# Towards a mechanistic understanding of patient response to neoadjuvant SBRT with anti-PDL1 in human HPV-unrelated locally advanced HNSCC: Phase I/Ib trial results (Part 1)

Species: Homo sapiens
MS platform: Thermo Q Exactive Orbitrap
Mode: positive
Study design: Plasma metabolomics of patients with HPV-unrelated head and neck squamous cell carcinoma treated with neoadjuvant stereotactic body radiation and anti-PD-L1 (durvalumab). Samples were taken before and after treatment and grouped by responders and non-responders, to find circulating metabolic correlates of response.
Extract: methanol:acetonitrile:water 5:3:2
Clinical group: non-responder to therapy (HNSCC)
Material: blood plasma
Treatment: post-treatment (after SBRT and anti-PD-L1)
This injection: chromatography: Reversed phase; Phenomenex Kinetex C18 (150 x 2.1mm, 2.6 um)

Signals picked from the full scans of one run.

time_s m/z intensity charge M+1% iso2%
98 162.112 5.5e4 - - -
98 520.138 3.9e4 - - -
98 224.128 3.9e4 - - -
98 594.157 3.2e4 - - -
98 74.061 2.8e5 - - -
98 110.060 2.5e5 - - -
98 333.051 1.1e5 - - -
98 112.076 7.9e4 - - -
98 100.040 7.7e4 - - -
98 640.106 7.3e4 - - -
98 101.048 7.1e4 - - -
98 112.087 5.0e4 - - -
98 158.154 4.4e4 - - -
98 183.101 4.0e4 - - -
99 86.061 1.6e5 - - -
99 121.040 5.2e4 - - -
99 292.961 2.3e5 - - -
99 347.018 2.2e5 - - -
99 307.112 1.9e5 - - -
99 464.131 1.2e5 - - -
99 141.959 7.7e4 - - -
99 281.050 6.8e4 - - -
99 481.157 5.5e4 - - -
99 111.092 4.5e4 - - -
99 658.223 4.0e4 - - -
99 166.050 3.8e4 - - -
99 101.035 3.1e4 - - -
99 124.039 2.9e5 - - -
99 555.175 2.0e5 - - -
99 147.076 2.0e5 - - -
99 99.045 1.8e5 - - -
99 182.985 1.6e5 - - -
99 132.068 1.4e5 - - -
99 113.964 1.3e5 - - -
99 140.070 1.1e5 - - -
99 131.053 9.6e4 - - -
99 288.004 9.4e4 - - -
99 171.101 8.8e4 - - -
99 182.081 8.4e4 - - -
99 955.199 8.1e4 - - -
